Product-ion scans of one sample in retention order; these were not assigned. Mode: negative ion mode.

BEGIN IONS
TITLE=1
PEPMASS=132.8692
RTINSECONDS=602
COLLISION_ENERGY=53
68.996 41
71.014 13
73.075 10
91.992 10
132.869 100
END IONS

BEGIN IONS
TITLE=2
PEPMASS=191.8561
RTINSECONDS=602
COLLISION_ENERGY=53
61.988 100
91.992 14
145.864 71
163.875 50
END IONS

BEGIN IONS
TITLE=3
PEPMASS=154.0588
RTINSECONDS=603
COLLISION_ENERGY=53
57.574 36
64.003 38
66.340 42
91.993 100
120.451 52
127.405 59
129.773 41
132.302 50
151.689 43
END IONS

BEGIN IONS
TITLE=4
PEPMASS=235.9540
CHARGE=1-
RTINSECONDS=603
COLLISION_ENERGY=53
61.988 100
63.993 11
91.989 4
91.993 9
212.768 4
END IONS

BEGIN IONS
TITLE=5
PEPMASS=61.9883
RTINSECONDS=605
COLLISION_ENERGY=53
61.988 100
END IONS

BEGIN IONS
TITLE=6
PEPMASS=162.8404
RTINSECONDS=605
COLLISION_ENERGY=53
61.988 8
91.989 4
139.012 3
162.840 100
END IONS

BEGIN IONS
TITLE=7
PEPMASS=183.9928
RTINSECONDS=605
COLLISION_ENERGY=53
68.996 100
69.999 43
91.990 14
94.118 10
112.987 22
113.990 24
END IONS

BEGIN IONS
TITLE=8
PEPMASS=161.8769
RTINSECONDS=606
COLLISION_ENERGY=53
61.988 57
91.992 82
109.976 36
114.092 31
143.867 100
161.877 75
END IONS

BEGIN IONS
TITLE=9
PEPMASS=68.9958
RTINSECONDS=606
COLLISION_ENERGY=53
56.575 100
END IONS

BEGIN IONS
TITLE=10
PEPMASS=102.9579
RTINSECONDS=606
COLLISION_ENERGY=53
52.687 43
57.843 43
60.082 39
61.988 100
63.778 47
67.290 43
70.304 49
94.170 53
END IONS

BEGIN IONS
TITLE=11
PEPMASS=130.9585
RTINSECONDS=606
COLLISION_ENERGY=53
80.060 85
91.988 88
91.993 100
100.115 84
106.078 92
107.110 90
END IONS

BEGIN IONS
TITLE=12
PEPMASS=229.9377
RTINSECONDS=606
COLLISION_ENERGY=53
58.895 12
68.996 100
69.999 29
77.977 15
84.917 11
91.990 17
92.908 12
97.932 34
112.987 13
113.990 22
204.209 13
227.860 13
END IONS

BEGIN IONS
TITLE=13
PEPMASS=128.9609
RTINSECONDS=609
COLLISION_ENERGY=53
57.324 21
68.042 19
84.944 100
117.032 23
END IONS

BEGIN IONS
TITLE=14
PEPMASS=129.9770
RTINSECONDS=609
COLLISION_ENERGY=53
52.965 6
61.988 100
77.447 7
79.204 7
80.372 7
91.992 10
112.159 8
END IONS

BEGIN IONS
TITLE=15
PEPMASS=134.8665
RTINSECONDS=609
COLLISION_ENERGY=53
65.015 20
66.010 9
67.056 8
89.025 15
92.026 42
134.867 100
END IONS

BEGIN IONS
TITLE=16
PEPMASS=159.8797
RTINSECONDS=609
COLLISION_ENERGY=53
61.988 100
91.907 17
91.989 23
91.994 18
141.870 21
159.881 23
END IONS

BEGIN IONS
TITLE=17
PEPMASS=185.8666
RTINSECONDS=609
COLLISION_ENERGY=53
61.988 100
62.077 33
91.991 33
139.874 57
157.884 51
END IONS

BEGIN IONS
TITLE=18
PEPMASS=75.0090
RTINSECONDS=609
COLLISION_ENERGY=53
50.811 13
53.935 10
65.793 12
65.993 14
75.009 100
END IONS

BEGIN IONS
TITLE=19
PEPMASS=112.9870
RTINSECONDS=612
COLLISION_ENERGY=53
68.996 100
END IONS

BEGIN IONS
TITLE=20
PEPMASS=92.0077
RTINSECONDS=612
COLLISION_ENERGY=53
58.827 100
63.601 85
73.785 88
75.153 86
79.501 98
80.430 96
END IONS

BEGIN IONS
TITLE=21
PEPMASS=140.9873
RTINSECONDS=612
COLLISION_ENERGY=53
69.002 64
76.971 94
91.992 100
97.938 61
END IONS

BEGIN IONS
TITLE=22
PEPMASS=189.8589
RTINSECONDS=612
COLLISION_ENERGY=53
51.071 7
60.060 6
61.988 100
91.990 8
133.171 9
143.867 69
161.877 32
END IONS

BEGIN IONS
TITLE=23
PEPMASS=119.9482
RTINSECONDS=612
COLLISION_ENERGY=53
59.255 5
59.258 5
61.988 100
62.321 6
END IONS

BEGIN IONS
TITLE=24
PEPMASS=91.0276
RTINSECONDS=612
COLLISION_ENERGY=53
65.863 90
70.992 100
END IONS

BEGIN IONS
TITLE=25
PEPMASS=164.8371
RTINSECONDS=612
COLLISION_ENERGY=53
91.991 100
97.976 41
100.100 39
134.987 44
164.837 88
END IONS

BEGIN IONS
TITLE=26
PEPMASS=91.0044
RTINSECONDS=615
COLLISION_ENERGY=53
51.776 98
52.986 100
END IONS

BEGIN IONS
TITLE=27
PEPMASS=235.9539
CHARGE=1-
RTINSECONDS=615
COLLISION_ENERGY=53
61.988 100
END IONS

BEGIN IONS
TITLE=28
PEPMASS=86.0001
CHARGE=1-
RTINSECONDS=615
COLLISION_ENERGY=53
63.246 10
84.444 12
86.000 100
END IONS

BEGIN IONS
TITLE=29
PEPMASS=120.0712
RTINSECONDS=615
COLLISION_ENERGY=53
61.988 100
71.854 6
79.677 7
79.748 6
81.962 7
82.843 7
97.355 7
120.071 37
END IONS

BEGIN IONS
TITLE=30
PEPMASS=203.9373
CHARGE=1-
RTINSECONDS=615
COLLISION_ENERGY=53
57.795 35
71.902 35
91.991 100
94.674 42
149.288 40
183.567 48
END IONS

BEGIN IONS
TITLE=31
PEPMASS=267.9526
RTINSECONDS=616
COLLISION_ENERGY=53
53.360 54
67.654 57
78.293 79
87.608 72
90.531 76
91.990 87
99.926 100
139.439 72
146.320 78
END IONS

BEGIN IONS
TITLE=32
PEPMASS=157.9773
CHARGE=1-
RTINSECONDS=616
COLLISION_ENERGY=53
57.976 5
61.988 100
68.069 4
83.099 5
91.990 14
END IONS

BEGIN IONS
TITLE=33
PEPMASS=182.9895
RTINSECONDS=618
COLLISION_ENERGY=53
68.996 100
112.987 24
END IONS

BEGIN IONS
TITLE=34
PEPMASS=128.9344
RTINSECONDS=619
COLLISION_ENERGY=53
53.053 18
78.950 20
84.944 100
91.993 32
END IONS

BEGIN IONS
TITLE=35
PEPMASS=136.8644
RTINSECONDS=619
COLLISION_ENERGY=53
59.403 27
64.300 26
71.500 29
77.022 32
83.945 32
119.386 32
129.474 32
136.864 100
END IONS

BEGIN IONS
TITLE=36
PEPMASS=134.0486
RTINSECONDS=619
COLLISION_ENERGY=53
83.118 28
91.991 35
92.026 40
107.038 61
120.915 29
134.049 100
END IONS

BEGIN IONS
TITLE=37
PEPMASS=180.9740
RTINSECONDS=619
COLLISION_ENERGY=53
98.597 92
109.936 98
141.690 100
157.786 89
160.104 96
END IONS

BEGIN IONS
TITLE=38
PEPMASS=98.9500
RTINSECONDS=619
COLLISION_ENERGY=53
82.955 21
91.990 17
98.951 100
END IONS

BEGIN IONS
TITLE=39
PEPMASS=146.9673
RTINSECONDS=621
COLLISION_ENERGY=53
61.988 100
END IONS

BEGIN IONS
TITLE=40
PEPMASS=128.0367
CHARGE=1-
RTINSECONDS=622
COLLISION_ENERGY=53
56.822 5
90.178 6
128.037 100
END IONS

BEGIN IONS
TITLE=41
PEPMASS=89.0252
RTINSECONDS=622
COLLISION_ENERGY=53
50.766 3
52.695 3
59.862 3
73.286 3
84.321 4
89.025 100
END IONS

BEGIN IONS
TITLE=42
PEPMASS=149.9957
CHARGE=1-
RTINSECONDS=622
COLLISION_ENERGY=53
55.548 56
57.794 52
62.409 68
62.635 65
83.461 69
84.146 65
87.593 60
128.197 65
149.996 100
END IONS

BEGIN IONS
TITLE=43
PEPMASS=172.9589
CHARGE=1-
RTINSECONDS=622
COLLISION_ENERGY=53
76.970 29
91.992 6
94.982 9
154.949 100
172.958 10
END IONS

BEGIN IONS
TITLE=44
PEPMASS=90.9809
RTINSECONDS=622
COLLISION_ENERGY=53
51.314 77
53.493 75
56.815 82
57.681 79
58.869 84
65.052 83
65.242 81
73.500 83
79.247 90
88.898 100
END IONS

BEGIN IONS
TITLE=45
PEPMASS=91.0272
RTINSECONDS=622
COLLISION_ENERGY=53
53.158 94
57.444 78
58.381 89
68.688 85
79.102 100
84.034 95
END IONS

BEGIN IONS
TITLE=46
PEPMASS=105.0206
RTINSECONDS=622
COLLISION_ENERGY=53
50.470 15
59.014 100
91.991 21
98.039 20
END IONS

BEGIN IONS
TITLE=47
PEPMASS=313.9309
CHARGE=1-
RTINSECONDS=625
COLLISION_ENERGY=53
61.988 100
END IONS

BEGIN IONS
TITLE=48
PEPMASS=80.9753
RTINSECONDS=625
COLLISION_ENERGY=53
50.982 83
60.643 100
77.806 96
END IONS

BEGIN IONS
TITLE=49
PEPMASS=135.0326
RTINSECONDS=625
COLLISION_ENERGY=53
65.015 42
89.025 21
91.993 24
92.026 100
135.033 70
END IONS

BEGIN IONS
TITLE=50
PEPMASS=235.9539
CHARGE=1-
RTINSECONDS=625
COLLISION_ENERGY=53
56.325 4
57.638 5
60.512 6
61.988 100
62.011 5
65.703 5
65.717 5
85.506 5
END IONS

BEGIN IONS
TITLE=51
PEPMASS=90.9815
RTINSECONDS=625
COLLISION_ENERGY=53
55.156 78
58.008 88
58.270 94
59.608 76
62.171 81
73.242 100
END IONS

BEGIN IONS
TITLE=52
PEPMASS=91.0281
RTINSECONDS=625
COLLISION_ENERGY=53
50.980 81
60.143 82
60.451 80
60.511 97
73.726 100
END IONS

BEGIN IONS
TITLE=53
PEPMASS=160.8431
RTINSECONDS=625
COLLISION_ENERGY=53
63.219 47
67.531 51
82.268 48
91.507 50
91.990 70
160.843 100
END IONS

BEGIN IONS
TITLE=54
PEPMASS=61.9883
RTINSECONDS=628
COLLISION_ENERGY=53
61.988 100
END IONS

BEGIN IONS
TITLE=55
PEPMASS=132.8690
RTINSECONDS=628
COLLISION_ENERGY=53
53.913 10
54.903 11
65.045 11
68.996 52
112.987 13
132.869 100
END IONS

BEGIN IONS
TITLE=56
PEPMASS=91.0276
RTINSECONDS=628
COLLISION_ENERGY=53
60.973 100
66.036 85
END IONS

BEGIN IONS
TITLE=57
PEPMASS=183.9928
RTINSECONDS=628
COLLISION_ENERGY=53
62.291 9
68.996 100
69.999 57
81.604 11
113.991 23
END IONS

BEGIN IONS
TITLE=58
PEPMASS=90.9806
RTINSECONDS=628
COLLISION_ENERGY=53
66.105 89
72.651 95
79.717 100
END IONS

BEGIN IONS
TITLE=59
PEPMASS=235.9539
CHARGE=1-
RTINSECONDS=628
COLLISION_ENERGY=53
59.527 5
60.311 5
60.471 4
61.988 100
74.337 5
78.742 5
87.580 5
91.993 5
123.677 5
172.634 6
211.347 6
END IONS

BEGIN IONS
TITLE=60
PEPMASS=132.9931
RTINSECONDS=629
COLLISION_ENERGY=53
53.048 33
68.996 100
73.893 34
91.989 41
END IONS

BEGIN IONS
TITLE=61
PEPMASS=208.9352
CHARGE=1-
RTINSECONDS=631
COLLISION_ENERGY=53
68.059 31
91.992 33
92.915 35
154.949 100
END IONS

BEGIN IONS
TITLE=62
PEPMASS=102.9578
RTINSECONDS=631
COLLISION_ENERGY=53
56.875 59
68.345 74
70.152 65
77.668 72
90.804 71
91.991 100
END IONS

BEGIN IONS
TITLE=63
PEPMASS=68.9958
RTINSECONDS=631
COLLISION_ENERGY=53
51.575 72
51.886 74
55.958 100
56.290 81
END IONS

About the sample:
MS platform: Thermo Q Exactive Orbitrap
Run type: blank
Project: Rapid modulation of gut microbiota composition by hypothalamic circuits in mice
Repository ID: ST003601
